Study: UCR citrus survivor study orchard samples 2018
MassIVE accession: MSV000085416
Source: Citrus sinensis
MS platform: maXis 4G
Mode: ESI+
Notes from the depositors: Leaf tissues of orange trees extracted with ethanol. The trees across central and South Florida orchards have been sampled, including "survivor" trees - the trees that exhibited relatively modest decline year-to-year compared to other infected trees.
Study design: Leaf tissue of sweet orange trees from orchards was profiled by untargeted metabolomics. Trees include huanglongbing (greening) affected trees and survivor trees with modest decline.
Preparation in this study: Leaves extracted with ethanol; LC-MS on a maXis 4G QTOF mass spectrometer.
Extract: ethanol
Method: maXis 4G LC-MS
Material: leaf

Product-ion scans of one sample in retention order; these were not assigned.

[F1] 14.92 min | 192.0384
- 113.9564 21
- 125.9683 19
- 128.9486 82
- 131.9676 22
- 135.0437 24
- 146.9704 19
- 152.1404 17
- 159.0216 16
- 160.0164 100
- 164.9807 16
- 168.0296 28
- 172.0276 19
- 174.0539 18
- 175.0356 17
- 176.0421 26
- 179.0350 18
- 181.0316 28
- 192.0379 50

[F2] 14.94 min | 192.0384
- 113.9617 22
- 120.0101 15
- 123.9651 20
- 132.9669 16
- 132.9920 15
- 133.9667 15
- 135.0467 15
- 139.9831 13
- 146.0031 13
- 146.9635 27
- 160.9571 15
- 163.9461 13
- 167.9764 29
- 168.0397 14
- 169.9831 13
- 177.0369 39
- 185.0586 21
- 192.0401 100

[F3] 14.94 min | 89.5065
- 77.9985 22
- 82.9959 7
- 87.0039 100

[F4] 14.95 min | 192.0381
- 105.9533 14
- 128.9500 52
- 131.0501 16
- 144.9823 13
- 149.9496 18
- 149.9664 14
- 150.9524 17
- 152.9668 15
- 162.9705 15
- 167.0366 24
- 170.9815 13
- 172.0249 22
- 176.0406 33
- 181.0300 15
- 185.0604 35
- 188.0484 28
- 190.0856 39
- 192.0384 100

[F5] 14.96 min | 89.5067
- 77.9988 37
- 81.9369 13
- 81.9991 6
- 82.9957 10
- 86.0066 9
- 87.0041 100

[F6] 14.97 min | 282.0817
- 84.9605 30
- 99.9144 26
- 159.9843 25
- 204.9939 31
- 207.1747 27
- 210.9596 27
- 213.0573 37
- 216.0316 69
- 228.0344 29
- 231.9025 26
- 241.9007 34
- 245.9137 24
- 254.8938 29
- 256.8709 27
- 265.0504 100
- 272.0681 57
- 273.0687 77
- 282.0807 56

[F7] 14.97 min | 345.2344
- 81.0321 21
- 84.9598 11
- 125.0586 16
- 128.0652 13
- 148.9653 16
- 169.0628 16
- 185.0584 32
- 213.0553 64
- 222.8565 11
- 229.0824 17
- 243.0660 14
- 243.1712 100
- 288.9736 11
- 303.0016 14
- 313.1001 10
- 314.0902 28
- 321.3648 11
- 327.1534 12

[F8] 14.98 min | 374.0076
- 131.0526 4
- 184.0519 4
- 185.0590 41
- 186.0413 5
- 186.0631 7
- 213.0547 100
- 214.0548 9
- 215.0538 4
- 227.9262 5
- 228.0428 6
- 228.0819 7
- 229.0835 14
- 243.0640 8
- 327.1572 8
- 347.0274 5
- 349.0291 6
- 354.0424 5
- 355.2313 4

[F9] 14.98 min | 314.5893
- 172.0555 15
- 185.0567 24
- 200.0460 100
- 201.0548 19
- 215.0690 14
- 228.0766 13
- 229.0895 17
- 230.8912 29
- 243.0685 17
- 244.0730 19
- 257.0821 21
- 258.0877 15
- 259.1010 31
- 271.0511 39
- 280.0559 96
- 289.0619 94
- 297.1251 14
- 302.9891 16

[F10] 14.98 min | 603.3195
- 81.0318 9
- 125.0566 10
- 183.0990 4
- 213.0546 24
- 228.0762 8
- 243.0632 11
- 243.1718 19
- 248.0600 6
- 259.0977 5
- 281.0796 11
- 345.2403 100
- 346.2445 21
- 349.1400 69
- 350.1443 14
- 374.0074 5
- 386.1144 5

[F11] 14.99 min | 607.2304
- 345.2390 8
- 346.2437 11
- 349.1424 100
- 350.1447 19

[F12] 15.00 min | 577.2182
- 213.0516 4
- 321.1445 8
- 345.2389 7
- 346.2429 13
- 349.1414 100
- 350.1445 24

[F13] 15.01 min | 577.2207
- 213.0549 9
- 243.1718 6
- 244.1743 4
- 345.2430 7
- 346.2437 10
- 349.1411 100
- 350.1449 14

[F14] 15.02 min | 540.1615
- 281.0794 100
- 282.0822 17
- 299.0892 16
- 349.0614 5

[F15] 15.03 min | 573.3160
- 125.0571 10
- 213.0552 5
- 228.0792 4
- 243.1726 16
- 251.0713 4
- 345.2430 100
- 346.2487 22
- 349.0822 4
- 349.1431 63
- 350.1451 7
